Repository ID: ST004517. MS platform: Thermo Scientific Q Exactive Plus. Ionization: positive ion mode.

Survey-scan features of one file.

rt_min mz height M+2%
10.79 623.8905 1.1e6 -
10.79 619.6337 1.0e6 -
10.79 480.8035 9.9e5 -
10.79 506.5255 9.5e5 -
10.79 611.1203 9.3e5 -
10.79 502.7192 9.0e5 -
10.79 615.1263 8.5e5 -
10.79 629.3842 8.4e5 -
10.79 442.3159 8.3e5 -
10.79 623.6395 8.2e5 -
10.79 619.3839 8.1e5 -
10.79 481.0544 8.1e5 -
10.79 623.7087 7.8e5 -
10.79 489.0981 7.2e5 -
10.79 610.8692 6.9e5 -
10.79 605.3735 6.4e5 -
10.79 495.9086 6.4e5 -
10.79 502.5184 6.3e5 -
10.79 492.5031 6.2e5 -
10.79 591.1101 6.2e5 -
10.79 371.2579 6.2e5 -
10.79 489.2986 5.8e5 -
10.79 610.1310 5.6e5 -
10.79 605.1215 5.6e5 -
10.79 601.1159 5.6e5 -
10.79 495.7078 5.6e5 -
10.79 590.8598 5.5e5 -
10.79 488.8971 5.4e5 -
10.79 499.3134 5.3e5 -
10.79 492.3016 5.0e5 -
10.79 600.8650 5.0e5 -
10.79 502.9196 4.7e5 -
10.79 618.0334 4.7e5 -
10.80 671.4002 5.5e5 -
10.80 596.8595 5.4e5 -
10.80 596.6086 5.4e5 -
10.80 592.6026 5.1e5 -
10.81 651.3740 3.7e6 -
10.81 514.9296 2.6e6 -
10.81 585.3350 1.8e6 -
10.81 638.9027 1.6e6 -
10.81 642.8608 1.3e6 -
10.81 511.5244 9.4e5 -
10.81 626.1329 9.3e5 -
10.81 614.3377 8.8e5 -
10.81 621.8757 7.9e5 -
10.81 634.3456 7.9e5 -
10.81 501.5091 7.5e5 -
10.81 508.1190 7.4e5 -
10.81 630.8909 7.2e5 -
10.81 504.5130 6.7e5 -
10.81 511.3239 6.5e5 -
10.81 507.9184 6.4e5 -
10.81 498.1039 5.9e5 -
10.81 508.3204 5.1e5 -
10.83 514.7290 2.1e6 -
10.83 639.1536 1.8e6 -
10.83 515.1302 1.7e6 -
10.83 649.7352 1.7e6 -
10.83 620.6355 1.6e6 -
10.83 491.8101 1.6e6 -
10.83 492.0609 1.4e6 -
10.83 501.3084 1.1e6 -
10.83 620.8862 1.0e6 -
10.83 622.1269 1.0e6 -
10.83 626.3837 1.0e6 -
10.83 634.8966 1.0e6 -
10.83 630.6405 9.3e5 -
10.83 515.3309 8.8e5 -
10.83 634.6464 8.4e5 -
10.83 497.9032 8.0e5 -
10.83 511.7251 7.8e5 -
10.83 497.7026 7.6e5 -
10.83 501.1077 7.3e5 -
10.83 638.3848 7.2e5 -
10.83 644.0598 6.9e5 -
10.83 504.9146 6.5e5 -
10.83 504.7139 6.3e5 -
10.83 616.3790 6.3e5 -
10.83 612.1224 5.5e5 -
10.83 616.1283 5.4e5 -
10.83 602.1168 5.4e5 -
10.83 621.1374 5.2e5 -
10.83 611.8720 5.1e5 -
10.83 632.7088 4.7e5 -
10.83 603.6089 4.7e5 -
10.84 405.2634 1.9e6 -
10.84 422.2898 1.7e6 -
10.84 625.0443 1.0e6 -
10.85 523.7348 2.4e6 -
10.85 523.5341 1.9e6 -
10.85 523.9354 1.8e6 -
10.85 650.1600 1.5e6 -
10.85 649.9093 1.2e6 -
10.85 506.7085 1.0e6 -
10.85 631.3914 1.0e6 -
10.85 524.1360 1.0e6 -
10.85 520.3295 9.0e5 -
10.85 510.1137 8.8e5 -
10.85 645.9035 8.5e5 -
10.85 520.5302 8.4e5 -
10.85 506.9092 8.2e5 -
10.85 513.5191 8.1e5 -
10.85 641.6467 8.0e5 -
10.85 510.3141 7.8e5 -
10.85 516.9242 7.7e5 -
10.85 509.9129 7.6e5 -
10.85 633.1335 7.5e5 -
10.85 637.3904 7.5e5 -
10.85 513.3181 7.4e5 -
10.85 520.1288 7.1e5 -
10.85 632.8822 6.8e5 -
10.85 513.7196 6.7e5 -
10.85 516.7234 6.6e5 -
10.85 637.1393 6.6e5 -
10.85 506.5077 6.5e5 -
10.85 645.6526 6.5e5 -
10.85 641.3958 6.4e5 -
10.85 517.1249 6.3e5 -
10.85 468.2871 5.3e5 -
10.85 520.7306 4.8e5 -
10.85 510.5151 4.6e5 -
10.87 673.3870 3.0e6 -
10.87 664.8738 1.2e6 -
10.87 631.6421 1.2e6 -
10.87 490.3523 8.8e5 -
10.87 636.3508 7.4e5 -
10.87 627.3859 5.3e5 -
10.87 618.8726 5.3e5 -
10.87 656.3584 5.2e5 -
10.87 508.9206 4.9e5 -
10.87 613.1237 4.7e5 -
10.88 502.8167 2.2e6 -
10.88 503.0675 1.7e6 -
10.88 607.3481 1.5e6 -
10.88 664.4108 1.2e6 -
10.88 639.7198 8.7e5 -
10.88 598.8350 5.7e5 -
10.88 658.7352 5.3e5 -
10.88 503.5690 5.0e5 -
10.88 498.8108 4.8e5 -
10.88 498.5601 4.7e5 -
10.89 250.1121 4.2e6 -
10.89 277.1435 3.2e6 -
10.89 532.5401 3.1e6 -
10.89 532.3395 2.5e6 -
10.89 532.7406 2.2e6 -
10.89 661.1669 1.4e6 -
10.89 529.1348 1.2e6 -
10.89 515.5138 1.2e6 -
10.89 532.9413 1.1e6 -
10.89 518.9189 1.1e6 -
10.89 642.6486 1.0e6 -
10.89 660.9159 8.7e5 -
10.89 525.7294 8.6e5 -
10.89 642.3978 8.6e5 -
10.89 522.3243 8.6e5 -
10.89 529.3358 8.2e5 -
10.89 518.7183 8.2e5 -
10.89 528.9342 8.1e5 -
10.89 515.3130 8.1e5 -
10.89 519.1197 8.1e5 -
10.89 515.7145 8.0e5 -
10.89 517.5249 7.7e5 -
10.89 517.7256 7.3e5 -
10.89 525.9304 6.9e5 -
10.89 517.9264 6.7e5 -
10.89 522.1236 6.6e5 -
10.89 652.6537 6.4e5 -
10.89 648.3970 6.2e5 -
10.89 525.5286 6.2e5 -
10.89 519.3202 6.0e5 -
10.89 522.5249 5.8e5 -
10.89 656.9096 5.4e5 -
10.89 661.6681 5.4e5 -
10.89 644.1400 5.2e5 -
10.89 643.8888 5.2e5 -
10.89 624.1301 5.1e5 -
10.89 648.1460 5.1e5 -
10.92 541.3452 2.6e6 -
10.92 541.1445 2.1e6 -
10.92 541.5458 2.1e6 -
10.92 514.0739 2.0e6 -
10.92 513.8232 1.8e6 -
10.92 245.1534 1.3e6 -
10.92 541.7464 1.2e6 -
10.92 524.3190 1.1e6 -
10.92 672.1731 1.1e6 -
10.92 537.9399 1.0e6 -
10.92 679.0863 1.0e6 -
10.92 527.7240 9.9e5 -
10.92 537.7393 8.2e5 -
10.92 531.1295 8.1e5 -
10.92 538.1406 8.1e5 -
10.92 530.9286 8.0e5 -
10.92 534.5348 7.5e5 -
10.92 671.9221 7.4e5 -
10.92 527.9248 7.0e5 -
10.92 531.3302 6.8e5 -
10.92 534.7353 6.8e5 -
10.92 482.9626 6.8e5 -
10.92 509.8174 6.4e5 -
10.92 509.5667 5.4e5 -
10.92 659.4033 5.2e5 -
10.92 663.6599 4.9e5 -
10.92 514.5754 4.8e5 -
10.92 668.1676 4.7e5 -
10.93 695.4002 2.9e6 -
10.93 354.2486 1.4e6 -
10.93 526.5309 1.2e6 -
10.93 686.8869 9.4e5 -
10.93 527.5230 9.2e5 -
10.93 653.6553 8.7e5 -
10.93 524.1181 7.8e5 -
10.93 534.3338 7.8e5 -
10.93 658.3638 7.4e5 -
10.93 526.3305 7.4e5 -
10.93 524.5195 7.3e5 -
10.93 526.7318 6.9e5 -
10.93 654.3936 6.7e5 -
10.93 653.4046 6.4e5 -
10.93 541.9471 5.8e5 -
10.93 337.2220 5.8e5 -
10.93 667.9167 4.7e5 -
10.95 347.2428 3.3e6 -
10.95 311.2216 1.4e6 -
10.95 629.3612 1.4e6 -
10.95 364.2692 1.2e6 -
10.95 369.2247 8.8e5 -
10.95 294.1547 5.6e5 -
10.95 620.8479 5.5e5 -
10.96 257.1534 3.9e6 -
10.96 550.1504 3.1e6 -
10.96 550.3512 2.5e6 -
10.96 524.8297 2.5e6 -
10.96 525.0805 2.3e6 -
10.96 549.9499 2.1e6 -
10.96 405.2634 1.4e6 -
10.96 589.3017 1.4e6 -
10.96 535.3361 1.1e6 -
10.96 550.5517 1.1e6 -
10.96 539.9347 1.1e6 -
10.96 536.5293 1.1e6 -
10.96 546.7451 1.1e6 -
10.96 546.5447 1.1e6 -
10.96 543.3396 1.1e6 -
10.96 533.1241 9.7e5 -
10.96 693.7617 9.5e5 -
10.96 536.7299 9.3e5 -
10.96 546.9458 9.2e5 -
10.96 683.1799 9.0e5 -
10.96 535.1355 8.6e5 -
10.96 532.9234 8.1e5 -
10.96 520.8239 8.0e5 -
10.96 540.1355 7.9e5 -
10.96 533.3247 7.9e5 -
10.96 682.9292 6.9e5 -
10.96 543.5404 6.8e5 -
10.96 508.0540 6.8e5 -
10.96 525.5822 6.6e5 -
10.96 539.7341 6.6e5 -
10.96 329.2323 6.6e5 -
10.96 543.1392 6.3e5 -
10.96 550.7524 6.1e5 -
10.96 512.0601 6.0e5 -
10.96 516.3164 5.9e5 -
10.96 520.5731 5.8e5 -
10.96 664.9125 5.5e5 -
10.96 533.5256 5.5e5 -
10.96 678.9223 5.4e5 -
10.96 507.8029 5.4e5 -
10.96 540.3357 5.3e5 -
10.96 536.9305 5.2e5 -
10.96 670.4094 5.0e5 -
10.96 516.5675 4.9e5 -
10.96 293.2111 4.8e5 -
10.96 543.7412 4.7e5 -
10.96 678.6725 4.7e5 -
10.97 717.4133 2.6e6 -
10.97 535.5370 9.3e5 -
10.97 664.6616 8.5e5 -
10.97 497.6380 8.3e5 -
10.97 708.9003 7.5e5 -
10.97 484.2869 7.4e5 -
10.97 506.3116 6.5e5 -
10.97 669.0705 5.7e5 -
10.97 506.5624 5.5e5 -
10.99 558.9560 2.9e6 -
10.99 558.7554 2.2e6 -
10.99 559.1567 2.0e6 -
10.99 559.3572 1.3e6 -
10.99 555.5509 1.1e6 -
10.99 545.3345 1.0e6 -
10.99 541.9293 8.9e5 -
10.99 555.7513 8.4e5 -
10.99 548.7399 8.3e5 -
10.99 552.1451 8.2e5 -
10.99 545.5353 8.1e5 -
10.99 541.7283 7.4e5 -
10.99 545.1336 7.3e5 -
10.99 440.2611 7.1e5 -
10.99 555.3504 7.1e5 -
10.99 694.1865 7.0e5 -
10.99 559.5577 6.9e5 -
10.99 542.1300 6.4e5 -
10.99 548.5391 6.3e5 -
10.99 552.3457 6.2e5 -
10.99 545.7359 6.0e5 -
10.99 548.9404 5.8e5 -
10.99 551.9444 5.6e5 -
10.99 693.9358 5.6e5 -
10.99 555.9521 4.9e5 -
10.99 675.6683 4.9e5 -
11.00 535.8362 2.0e6 -
11.00 536.0870 2.0e6 -
11.00 544.1413 1.0e6 -
11.00 543.9409 8.9e5 -
11.00 544.3426 7.2e5 -
11.00 531.8305 7.0e5 -
11.00 531.5796 6.8e5 -
11.00 523.0666 5.4e5 -
11.00 527.5738 5.2e5 -
11.00 708.4372 4.8e5 -
11.01 567.7611 2.5e6 -
11.01 567.9617 2.2e6 -
11.01 567.5604 1.9e6 -
11.01 564.3560 1.3e6 -
11.01 554.1399 1.1e6 -
11.01 568.1623 1.1e6 -
11.01 550.7343 1.0e6 -
11.01 560.9505 8.7e5 -
11.01 550.9349 8.5e5 -
11.01 564.5567 8.4e5 -
11.01 557.5452 8.1e5 -
11.01 564.1551 7.9e5 -
11.01 554.3402 7.9e5 -
11.01 553.9392 7.5e5 -
11.01 557.7459 7.2e5 -
11.01 550.5333 7.2e5 -
11.01 561.1511 7.0e5 -
11.01 517.3177 6.6e5 -
11.01 517.5686 6.1e5 -
11.01 245.1534 5.9e5 -
11.01 560.7497 5.9e5 -
11.01 211.1329 5.7e5 -
11.01 705.1928 5.5e5 -
11.01 551.1359 5.4e5 -
11.01 554.5416 4.9e5 -
11.01 568.3632 4.9e5 -
11.03 498.9623 1.7e6 -
11.03 739.4263 1.7e6 -
11.03 552.9464 1.2e6 -
11.03 202.2164 1.0e6 -
11.03 553.1471 8.3e5 -
11.03 512.3127 8.2e5 -
11.03 552.7458 7.8e5 -
11.03 557.3447 6.7e5 -
11.03 702.3898 5.8e5 -
11.03 487.6104 5.6e5 -
11.03 493.2866 5.6e5 -
11.03 730.9129 5.3e5 -
11.03 686.6746 4.8e5 -
11.04 576.5663 2.3e6 -
11.04 576.7668 2.2e6 -
11.04 546.8426 2.1e6 -
11.04 547.0934 2.1e6 -
11.04 576.3657 1.9e6 -
11.04 576.9680 1.2e6 -
11.04 562.9451 1.0e6 -
11.04 559.5397 9.7e5 -
11.04 563.1458 9.1e5 -
11.04 569.7558 8.8e5 -
11.04 559.7404 8.7e5 -
11.04 454.9364 8.5e5 -
11.04 573.1613 8.4e5 -
11.04 566.3504 8.1e5 -
11.04 572.9600 7.6e5 -
11.04 562.7421 7.5e5 -
11.04 538.3308 7.3e5 -
11.04 573.3619 7.3e5 -
11.04 573.5630 6.5e5 -
11.04 547.5948 6.3e5 -
11.04 566.5509 6.1e5 -
11.04 542.8368 6.1e5 -
11.04 542.5863 6.1e5 -
11.04 569.9563 6.0e5 -
11.04 538.5804 5.8e5 -
11.04 566.1498 5.7e5 -
11.04 569.5549 5.5e5 -
11.04 529.8160 5.1e5 -
11.04 534.3242 5.0e5 -
11.04 563.3458 4.9e5 -
11.04 530.0668 4.7e5 -
11.05 561.7519 1.1e6 -
11.05 561.9527 1.0e6 -
11.05 561.5513 8.6e5 -
11.05 528.5756 7.0e5 -
11.05 559.3388 6.7e5 -
11.05 562.1538 5.3e5 -
11.05 528.3256 5.1e5 -
